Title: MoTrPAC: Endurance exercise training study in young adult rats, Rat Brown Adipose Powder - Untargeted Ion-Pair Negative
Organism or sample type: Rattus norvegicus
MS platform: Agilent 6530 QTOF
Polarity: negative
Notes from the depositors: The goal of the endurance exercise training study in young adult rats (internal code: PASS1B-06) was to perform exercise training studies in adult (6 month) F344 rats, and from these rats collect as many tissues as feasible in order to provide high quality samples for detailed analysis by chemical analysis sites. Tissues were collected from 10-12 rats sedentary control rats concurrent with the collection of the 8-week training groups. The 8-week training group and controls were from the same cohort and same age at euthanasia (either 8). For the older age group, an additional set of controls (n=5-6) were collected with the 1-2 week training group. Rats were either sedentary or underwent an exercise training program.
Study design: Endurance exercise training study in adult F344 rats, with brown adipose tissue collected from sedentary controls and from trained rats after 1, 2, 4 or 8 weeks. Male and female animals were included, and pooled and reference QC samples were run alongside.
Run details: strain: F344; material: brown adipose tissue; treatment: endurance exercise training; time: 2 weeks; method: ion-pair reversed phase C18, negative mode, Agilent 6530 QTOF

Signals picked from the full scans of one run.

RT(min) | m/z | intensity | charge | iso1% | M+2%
7.73 | 306.048 | 5.6e3 | - | - | -
7.73 | 358.952 | 5.3e3 | - | - | -
7.73 | 489.022 | 5.2e3 | 1 | 28 | -
7.73 | 409.993 | 4.9e3 | - | - | -
7.73 | 651.036 | 4.2e3 | - | - | -
7.73 | 119.948 | 3.7e3 | - | - | -
7.73 | 571.022 | 3.4e3 | - | - | -
7.73 | 629.051 | 3.3e3 | - | - | -
7.73 | 673.018 | 3.0e3 | - | - | -
7.73 | 507.977 | 2.8e3 | - | - | -
7.73 | 399.985 | 2.8e3 | - | - | -
7.73 | 491.998 | 2.6e3 | - | - | -
7.73 | 425.034 | 2.6e3 | - | - | -
7.73 | 522.231 | 2.6e3 | - | - | -
7.73 | 536.176 | 2.4e3 | - | - | -
7.75 | 143.992 | 1.1e4 | - | - | -
7.75 | 334.979 | 4.3e3 | - | - | -
7.75 | 418.093 | 3.9e3 | - | - | -
7.75 | 258.992 | 3.8e3 | - | - | -
7.75 | 540.972 | 3.5e3 | 1 | 38 | -
7.75 | 218.007 | 3.3e3 | - | - | -
7.75 | 429.011 | 3.3e3 | - | - | -
7.75 | 215.921 | 3.3e3 | - | - | -
7.75 | 188.018 | 3.2e3 | - | - | -
7.75 | 185.044 | 2.7e3 | - | - | -
7.75 | 494.200 | 2.6e3 | - | - | -
7.75 | 562.986 | 2.5e3 | - | - | -
7.75 | 401.960 | 2.5e3 | - | - | -
7.75 | 376.119 | 2.4e3 | - | - | -
7.76 | 343.970 | 2.8e3 | - | - | -
7.76 | 483.962 | 2.4e3 | - | - | -
7.78 | 425.973 | 3.7e3 | - | - | -
7.78 | 301.981 | 3.3e3 | - | - | -
7.80 | 219.979 | 9.6e3 | - | - | -
7.80 | 341.024 | 5.8e3 | - | - | -
7.80 | 344.000 | 4.7e3 | - | - | -
7.80 | 445.011 | 3.3e3 | - | - | -
7.80 | 465.989 | 2.9e3 | - | - | -
7.80 | 194.938 | 2.5e3 | - | - | -
7.81 | 259.023 | 1.2e4 | - | - | -
